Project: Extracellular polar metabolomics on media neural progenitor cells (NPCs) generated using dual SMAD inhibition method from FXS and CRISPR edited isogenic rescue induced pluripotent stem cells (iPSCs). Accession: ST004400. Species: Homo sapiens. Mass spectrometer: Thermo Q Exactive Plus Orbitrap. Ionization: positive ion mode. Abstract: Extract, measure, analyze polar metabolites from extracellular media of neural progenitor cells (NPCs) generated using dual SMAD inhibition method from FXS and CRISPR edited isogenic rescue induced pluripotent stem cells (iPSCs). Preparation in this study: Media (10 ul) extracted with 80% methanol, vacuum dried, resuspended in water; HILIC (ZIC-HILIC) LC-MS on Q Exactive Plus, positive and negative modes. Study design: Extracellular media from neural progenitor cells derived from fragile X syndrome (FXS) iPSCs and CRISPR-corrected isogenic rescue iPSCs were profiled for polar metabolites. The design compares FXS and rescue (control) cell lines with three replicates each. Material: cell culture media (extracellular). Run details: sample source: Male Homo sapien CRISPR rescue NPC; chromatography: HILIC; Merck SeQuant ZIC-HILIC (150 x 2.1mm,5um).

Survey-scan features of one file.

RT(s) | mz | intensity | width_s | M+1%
484 | 358.218 | 2.7e5 | 57 | -
484 | 175.119 | 1.6e5 | 50 | -
484 | 195.133 | 1.4e5 | 14 | -
484 | 310.114 | 1.1e5 | 11 | -
485 | 225.144 | 2.9e5 | 28 | -
485 | 97.029 | 2.8e5 | 33 | -
485 | 365.086 | 1.9e5 | 7 | -
485 | 252.191 | 1.2e5 | 28 | -
485 | 188.091 | 1.1e5 | 20 | -
487 | 206.024 | 3.0e5 | 40 | -
487 | 483.153 | 2.8e5 | 16 | -
487 | 268.186 | 2.7e5 | 53 | -
487 | 445.164 | 2.4e5 | 17 | -
487 | 499.130 | 2.2e5 | 14 | -
487 | 189.087 | 1.9e5 | 14 | -
487 | 112.112 | 1.5e5 | 21 | -
487 | 402.127 | 1.5e5 | 18 | -
487 | 193.058 | 1.4e5 | 7 | -
488 | 225.087 | 3.8e5 | 27 | -
488 | 147.061 | 2.5e5 | 6 | -
488 | 223.165 | 2.5e5 | 31 | -
488 | 172.060 | 2.2e5 | 8 | -
488 | 193.154 | 2.0e5 | 33 | -
488 | 186.076 | 1.9e5 | 31 | -
488 | 120.102 | 1.9e5 | 37 | -
488 | 265.139 | 1.9e5 | 11 | -
488 | 357.107 | 1.9e5 | 8 | -
488 | 147.103 | 1.8e5 | 10 | -
488 | 380.133 | 1.6e5 | 10 | -
488 | 163.079 | 1.5e5 | 35 | -
488 | 146.129 | 1.2e5 | 10 | -
490 | 317.103 | 2.5e5 | 20 | -
490 | 485.154 | 2.4e5 | 13 | -
490 | 112.076 | 2.3e5 | 30 | -
490 | 163.060 | 2.0e5 | 11 | -
490 | 129.139 | 1.8e5 | 127 | -
491 | 111.044 | 5.5e5 | 20 | -
491 | 147.088 | 5.4e5 | 18 | -
491 | 130.040 | 5.3e5 | 13 | -
491 | 461.183 | 4.9e5 | 13 | -
491 | 130.042 | 4.9e5 | 17 | -
491 | 147.064 | 4.8e5 | 17 | -
491 | 147.067 | 4.6e5 | 23 | -
491 | 126.022 | 3.4e5 | 17 | -
491 | 185.092 | 3.0e5 | 35 | -
491 | 129.055 | 2.6e5 | 10 | -
491 | 347.084 | 2.4e5 | 10 | -
491 | 167.154 | 1.6e5 | 41 | -
491 | 133.076 | 1.3e5 | 24 | -
491 | 125.082 | 1.3e5 | 11 | -
491 | 226.118 | 1.3e5 | 13 | -
491 | 203.223 | 1.2e5 | 58 | -
492 | 331.110 | 5.3e5 | 13 | -
492 | 83.050 | 3.2e5 | 17 | -
492 | 651.203 | 2.8e5 | 17 | -
492 | 95.013 | 2.7e5 | 18 | -
492 | 81.034 | 2.6e5 | 11 | -
492 | 203.102 | 2.5e5 | 16 | -
492 | 254.149 | 2.3e5 | 28 | -
492 | 132.149 | 2.1e5 | 133 | -
492 | 315.127 | 2.0e5 | 17 | -
492 | 161.071 | 2.0e5 | 14 | -
492 | 135.091 | 1.7e5 | 23 | -
492 | 108.045 | 1.6e5 | 53 | -
492 | 213.087 | 1.6e5 | 20 | -
492 | 207.635 | 1.4e5 | 18 | -
494 | 79.042 | 4.9e5 | 14 | -
494 | 181.097 | 4.1e5 | 46 | -
494 | 107.061 | 3.8e5 | 21 | -
494 | 477.161 | 3.6e5 | 14 | -
494 | 313.186 | 3.2e5 | 11 | -
494 | 253.165 | 2.8e5 | 13 | -
494 | 226.049 | 2.3e5 | 20 | -
494 | 215.102 | 2.0e5 | 45 | -
494 | 119.118 | 1.9e5 | 43 | -
494 | 266.149 | 1.8e5 | 13 | -
494 | 120.081 | 1.6e5 | 47 | -
494 | 338.098 | 1.5e5 | 17 | -
494 | 160.181 | 1.4e5 | 113 | -
494 | 230.113 | 1.3e5 | 10 | -
495 | 112.039 | 5.0e5 | 16 | -
495 | 229.118 | 4.6e5 | 21 | -
495 | 196.144 | 4.4e5 | 18 | -
495 | 139.086 | 4.3e5 | 76 | -
495 | 277.165 | 4.0e5 | 8 | -
495 | 240.134 | 3.5e5 | 16 | -
495 | 82.066 | 3.1e5 | 17 | -
495 | 252.134 | 3.0e5 | 16 | -
495 | 664.115 | 2.5e5 | 8 | -
495 | 323.171 | 2.5e5 | 16 | -
495 | 98.060 | 2.4e5 | 48 | -
495 | 293.145 | 2.3e5 | 11 | -
495 | 202.118 | 2.0e5 | 11 | -
495 | 285.155 | 1.7e5 | 13 | -
495 | 306.181 | 1.4e5 | 14 | -
495 | 213.094 | 1.4e5 | 30 | -
497 | 173.092 | 5.6e5 | 16 | -
497 | 210.124 | 4.0e5 | 36 | -
497 | 146.092 | 3.6e5 | 13 | -
497 | 167.081 | 3.6e5 | 31 | -
497 | 123.092 | 2.5e5 | 51 | -
497 | 220.144 | 2.0e5 | 20 | -
497 | 339.165 | 1.8e5 | 14 | -
497 | 118.134 | 1.8e5 | 50 | -
497 | 206.129 | 1.7e5 | 33 | -
497 | 274.092 | 1.6e5 | 17 | -
497 | 239.121 | 1.5e5 | 11 | -
497 | 101.108 | 1.4e5 | 82 | -
497 | 338.170 | 1.4e5 | 20 | -
497 | 228.134 | 1.2e5 | 40 | -
498 | 358.164 | 3.1e5 | 16 | -
498 | 156.113 | 2.7e5 | 40 | -
498 | 505.147 | 2.7e5 | 16 | -
498 | 105.045 | 2.3e5 | 13 | -
498 | 254.113 | 1.3e5 | 10 | -
498 | 196.116 | 1.1e5 | 39 | -
500 | 187.108 | 2.7e5 | 77 | -
500 | 130.039 | 2.4e5 | 9 | -
500 | 209.092 | 2.1e5 | 30 | -
500 | 279.181 | 2.0e5 | 14 | -
500 | 184.108 | 1.8e5 | 18 | -
500 | 161.128 | 1.4e5 | 36 | -
500 | 322.139 | 1.2e5 | 16 | -
501 | 273.108 | 4.9e5 | 24 | -
501 | 165.102 | 4.6e5 | 36 | -
501 | 237.123 | 3.0e5 | 31 | -
501 | 257.113 | 3.0e5 | 21 | -
501 | 142.134 | 2.7e5 | 65 | -
501 | 222.123 | 2.2e5 | 21 | -
501 | 238.071 | 2.2e5 | 23 | -
501 | 222.076 | 2.0e5 | 21 | -
501 | 219.112 | 2.0e5 | 17 | -
501 | 256.081 | 1.9e5 | 34 | -
501 | 248.139 | 1.4e5 | 21 | -
501 | 112.112 | 1.2e5 | 125 | -
501 | 176.070 | 1.0e5 | 33 | -
501 | 87.064 | 9.7e4 | 11 | -
502 | 264.191 | 3.3e5 | 112 | -
502 | 191.186 | 3.0e5 | 67 | -
502 | 223.165 | 2.1e5 | 39 | -
502 | 116.034 | 1.9e5 | 14 | -
502 | 316.190 | 1.7e5 | 9 | -
502 | 212.118 | 1.3e5 | 36 | -
502 | 252.191 | 1.2e5 | 34 | -
502 | 126.091 | 1.0e5 | 9 | -
502 | 281.160 | 9.8e4 | 17 | -
502 | 339.373 | 9.6e4 | 49 | -
502 | 250.154 | 8.8e4 | 7 | -
504 | 155.042 | 4.2e5 | 10 | -
504 | 225.053 | 3.0e5 | 23 | -
504 | 94.065 | 1.9e5 | 26 | -
504 | 360.149 | 1.8e5 | 10 | -
504 | 281.190 | 1.3e5 | 26 | -
504 | 118.090 | 1.1e5 | 47 | -
504 | 89.071 | 7.8e4 | 86 | -
505 | 301.099 | 2.2e5 | 11 | -
505 | 199.107 | 2.1e5 | 48 | -
505 | 323.081 | 1.8e5 | 10 | -
505 | 183.076 | 1.8e5 | 13 | -
505 | 204.113 | 1.0e5 | 21 | -
505 | 148.087 | 1.0e5 | 44 | -
505 | 205.097 | 8.6e4 | 32 | -
505 | 145.076 | 8.0e4 | 20 | -
507 | 195.076 | 3.1e5 | 19 | -
507 | 177.025 | 2.2e5 | 11 | -
507 | 219.076 | 1.8e5 | 23 | -
507 | 154.097 | 1.7e5 | 57 | -
507 | 179.081 | 1.3e5 | 37 | -
507 | 254.102 | 1.3e5 | 24 | -
507 | 73.085 | 1.2e5 | 37 | -
507 | 241.118 | 9.6e4 | 16 | -
507 | 235.107 | 9.4e4 | 20 | -
507 | 103.123 | 8.9e4 | 88 | -
507 | 127.106 | 8.4e4 | 76 | -
507 | 164.070 | 7.7e4 | 11 | -
508 | 124.041 | 2.5e5 | 27 | -
508 | 163.086 | 1.5e5 | 41 | -
508 | 221.092 | 1.2e5 | 20 | -
508 | 204.087 | 9.5e4 | 37 | -
508 | 161.071 | 8.7e4 | 16 | -
508 | 238.176 | 7.8e4 | 88 | -
508 | 196.108 | 7.0e4 | 7 | -
508 | 136.097 | 7.0e4 | 26 | -
509 | 178.133 | 3.0e5 | 57 | -
509 | 175.086 | 2.1e5 | 37 | -
509 | 197.092 | 1.8e5 | 27 | -
509 | 166.086 | 1.5e5 | 43 | -
509 | 247.106 | 1.3e5 | 102 | -
509 | 215.139 | 1.1e5 | 26 | -
509 | 208.108 | 1.1e5 | 37 | -
509 | 87.044 | 1.0e5 | 9 | -
509 | 217.097 | 7.8e4 | 23 | -
509 | 250.118 | 7.2e4 | 7 | -
509 | 201.102 | 6.6e4 | 9 | -
511 | 237.087 | 5.1e5 | 23 | -
511 | 149.107 | 6.9e4 | 10 | -
512 | 141.121 | 1.7e5 | 89 | -
512 | 198.080 | 1.3e5 | 24 | -
514 | 179.118 | 3.5e5 | 62 | -
514 | 192.113 | 2.7e5 | 90 | -
514 | 180.062 | 2.4e5 | 19 | -
514 | 120.091 | 8.7e4 | 39 | -
514 | 126.066 | 6.0e4 | 13 | -
515 | 150.014 | 2.2e5 | 11 | -
515 | 193.155 | 1.7e5 | 102 | -
515 | 91.055 | 1.6e5 | 42 | -
515 | 222.112 | 1.3e5 | 86 | -
515 | 255.043 | 1.1e5 | 7 | -
515 | 169.046 | 8.4e4 | 9 | -
515 | 196.097 | 6.3e4 | 27 | -
517 | 142.097 | 2.7e5 | 99 | -
517 | 245.074 | 1.7e5 | 11 | -
517 | 233.061 | 1.5e5 | 10 | -
517 | 191.081 | 1.5e5 | 78 | -
517 | 234.123 | 8.6e4 | 27 | -
517 | 105.106 | 7.8e4 | 20 | -
517 | 203.114 | 7.8e4 | 9 | -
517 | 237.196 | 7.7e4 | 17 | -
517 | 115.106 | 6.9e4 | 62 | -
517 | 105.074 | 6.8e4 | 79 | -
517 | 184.097 | 6.5e4 | 16 | -
518 | 76.040 | 4.7e5 | 13 | -
518 | 170.129 | 3.5e5 | 96 | -
518 | 297.054 | 1.9e5 | 13 | -
518 | 183.080 | 1.7e5 | 14 | -
518 | 150.077 | 1.7e5 | 54 | -
518 | 168.065 | 1.5e5 | 24 | -
518 | 161.165 | 1.3e5 | 72 | -
518 | 144.102 | 1.3e5 | 86 | -
518 | 158.117 | 1.0e5 | 45 | -
518 | 164.128 | 9.4e4 | 46 | -
518 | 223.107 | 7.7e4 | 60 | -
518 | 131.082 | 7.6e4 | 75 | -
520 | 275.072 | 3.3e5 | 13 | -
520 | 339.064 | 2.6e5 | 11 | -
520 | 222.181 | 1.6e5 | 37 | -
520 | 88.095 | 1.3e5 | 36 | -
520 | 291.049 | 1.3e5 | 10 | -
520 | 211.056 | 1.2e5 | 16 | -
520 | 204.123 | 1.2e5 | 60 | -
520 | 198.076 | 1.1e5 | 14 | -
520 | 88.079 | 1.0e5 | 20 | -
520 | 315.206 | 8.2e4 | 19 | -
520 | 187.144 | 8.2e4 | 72 | -
520 | 176.139 | 8.1e4 | 16 | -
520 | 186.196 | 6.9e4 | 75 | -
521 | 317.082 | 4.3e5 | 10 | -
521 | 197.128 | 2.3e5 | 66 | -
521 | 118.091 | 1.4e5 | 47 | -
521 | 106.100 | 1.3e5 | 93 | -
521 | 118.082 | 1.3e5 | 29 | -
521 | 159.092 | 1.0e5 | 60 | -
521 | 194.092 | 9.4e4 | 86 | -
521 | 150.102 | 9.1e4 | 83 | -
521 | 118.061 | 9.1e4 | 9 | -
521 | 189.160 | 8.8e4 | 50 | -
521 | 182.165 | 8.7e4 | 82 | -
521 | 168.149 | 8.6e4 | 82 | -
521 | 242.284 | 7.7e4 | 17 | -
521 | 202.155 | 6.4e4 | 20 | -
522 | 179.154 | 4.8e5 | 41 | -
522 | 333.060 | 1.8e5 | 10 | -
522 | 180.138 | 1.7e5 | 26 | -
522 | 239.160 | 1.7e5 | 33 | -
522 | 226.037 | 1.5e5 | 14 | -
522 | 332.331 | 1.4e5 | 37 | -
522 | 162.102 | 1.2e5 | 69 | -
522 | 118.123 | 9.0e4 | 78 | -
522 | 355.042 | 8.8e4 | 7 | -
522 | 361.046 | 8.4e4 | 9 | -
522 | 134.118 | 8.1e4 | 45 | -
522 | 221.128 | 7.4e4 | 36 | -
522 | 200.139 | 6.5e4 | 30 | -
522 | 245.113 | 6.0e4 | 26 | -
522 | 213.171 | 5.1e4 | 10 | -
524 | 192.024 | 3.6e5 | 14 | -
524 | 124.041 | 3.0e5 | 27 | -
524 | 227.033 | 1.2e5 | 16 | -
524 | 118.083 | 1.1e5 | 10 | -
524 | 71.061 | 7.4e4 | 69 | -
524 | 252.083 | 5.8e4 | 6 | -
524 | 343.201 | 5.5e4 | 9 | -
524 | 117.066 | 5.2e4 | 14 | -
525 | 176.103 | 1.1e5 | 10 | -
525 | 165.113 | 9.9e4 | 83 | -
525 | 185.165 | 7.2e4 | 70 | -
525 | 328.207 | 6.7e4 | 14 | -
527 | 249.054 | 1.1e5 | 10 | -
527 | 190.071 | 7.3e4 | 69 | -
527 | 198.085 | 7.2e4 | 9 | -
528 | 303.067 | 1.4e5 | 10 | -
528 | 325.049 | 1.1e5 | 7 | -
528 | 241.154 | 9.8e4 | 93 | -
528 | 105.106 | 8.0e4 | 9 | -
528 | 221.092 | 7.5e4 | 40 | -
530 | 159.076 | 1.5e5 | 22 | -
530 | 261.056 | 7.7e4 | 9 | -
530 | 282.202 | 5.9e4 | 23 | -
530 | 221.186 | 5.1e4 | 13 | -
530 | 177.066 | 4.8e4 | 17 | -
531 | 152.071 | 2.6e5 | 49 | -
531 | 148.133 | 1.8e5 | 14 | -
531 | 156.149 | 1.0e5 | 99 | -
531 | 225.087 | 6.2e4 | 35 | -
531 | 184.097 | 4.7e4 | 12 | -
532 | 117.139 | 5.2e4 | 39 | -
532 | 186.076 | 4.7e4 | 10 | -
534 | 178.009 | 4.0e5 | 14 | -
534 | 311.033 | 1.6e5 | 9 | -
534 | 213.018 | 1.1e5 | 14 | -
534 | 198.076 | 8.7e4 | 26 | -
534 | 116.034 | 8.2e4 | 10 | -
534 | 305.029 | 7.8e4 | 7 | -
534 | 74.024 | 7.8e4 | 14 | -
534 | 142.106 | 7.5e4 | 85 | -
534 | 254.045 | 6.4e4 | 14 | -
534 | 177.051 | 5.3e4 | 12 | -
535 | 184.073 | 5.4e5 | 26 | -
535 | 197.041 | 1.5e5 | 17 | -
535 | 289.051 | 1.5e5 | 10 | -
535 | 156.065 | 5.7e4 | 9 | -
537 | 202.155 | 6.3e4 | 10 | -
537 | 199.991 | 6.2e4 | 16 | -
537 | 298.197 | 6.0e4 | 58 | -
537 | 208.133 | 5.5e4 | 10 | -
538 | 250.093 | 5.0e5 | 70 | 10
538 | 176.118 | 3.3e5 | 83 | -
538 | 164.118 | 2.6e5 | 66 | -
538 | 182.129 | 1.9e5 | 88 | -
538 | 219.023 | 1.4e5 | 19 | -
538 | 121.076 | 1.3e5 | 89 | -
538 | 130.123 | 1.1e5 | 78 | -
538 | 174.102 | 9.4e4 | 72 | -
538 | 105.106 | 8.5e4 | 14 | -
538 | 213.142 | 6.1e4 | 36 | -
538 | 112.040 | 5.8e4 | 26 | -
538 | 218.092 | 5.1e4 | 9 | -
538 | 230.102 | 5.0e4 | 10 | -
540 | 180.102 | 7.0e4 | 75 | -
540 | 130.106 | 6.9e4 | 58 | -
540 | 132.113 | 5.7e4 | 16 | -
540 | 164.070 | 5.4e4 | 30 | -
541 | 253.147 | 5.8e4 | 20 | -
542 | 114.128 | 5.8e4 | 60 | -
542 | 97.029 | 5.1e4 | 10 | -
544 | 112.051 | 1.1e5 | 269 | -
544 | 245.074 | 9.2e4 | 12 | -
545 | 124.041 | 3.4e5 | 20 | -
545 | 276.119 | 1.5e5 | 12 | -
545 | 112.095 | 8.6e4 | 70 | -
545 | 167.093 | 8.6e4 | 58 | -
545 | 143.048 | 8.4e4 | 58 | -
545 | 128.090 | 8.1e4 | 53 | -
547 | 192.032 | 2.2e5 | 27 | -
547 | 98.072 | 1.6e5 | 88 | -
547 | 146.027 | 1.2e5 | 30 | -
547 | 118.083 | 1.1e5 | 12 | -
547 | 155.154 | 8.7e4 | 75 | -
547 | 147.149 | 7.4e4 | 75 | -
547 | 326.228 | 7.4e4 | 83 | -
547 | 116.090 | 7.4e4 | 40 | -
547 | 186.076 | 6.0e4 | 27 | -
547 | 128.126 | 5.5e4 | 17 | -
547 | 173.201 | 5.4e4 | 23 | -
547 | 87.045 | 4.4e4 | 14 | -
548 | 209.128 | 4.7e4 | 13 | -
548 | 225.123 | 4.6e4 | 13 | -
550 | 298.052 | 1.0e5 | 20 | -
550 | 136.097 | 7.9e4 | 78 | -
550 | 163.144 | 7.9e4 | 37 | -
550 | 161.071 | 6.8e4 | 42 | -
550 | 268.118 | 6.2e4 | 10 | -
550 | 126.066 | 6.0e4 | 35 | -
550 | 151.035 | 5.9e4 | 13 | -
550 | 127.050 | 5.0e4 | 19 | -
551 | 118.082 | 1.3e5 | 43 | -
551 | 212.084 | 5.3e4 | 39 | -
553 | 146.129 | 1.3e5 | 105 | -
553 | 158.165 | 8.9e4 | 82 | -
553 | 268.089 | 7.4e4 | 79 | -
553 | 156.102 | 5.6e4 | 29 | -
553 | 278.995 | 5.0e4 | 35 | -
553 | 205.097 | 4.9e4 | 13 | -
553 | 128.082 | 4.3e4 | 12 | -
554 | 176.071 | 5.3e4 | 10 | -
555 | 105.106 | 8.3e4 | 20 | -
557 | 124.041 | 3.5e5 | 22 | -
557 | 150.077 | 1.5e5 | 55 | -
557 | 100.025 | 4.2e4 | 22 | -
558 | 207.113 | 5.0e4 | 13 | -
558 | 149.107 | 4.3e4 | 27 | -
561 | 169.133 | 7.8e4 | 56 | -
561 | 195.133 | 7.0e4 | 36 | -
561 | 200.092 | 6.3e4 | 79 | -
563 | 215.677 | 1.3e5 | 33 | -
563 | 326.009 | 9.2e4 | 20 | -
563 | 320.004 | 8.7e4 | 19 | -
563 | 152.082 | 7.3e4 | 37 | -
563 | 176.139 | 5.5e4 | 26 | -
563 | 215.139 | 5.4e4 | 23 | -
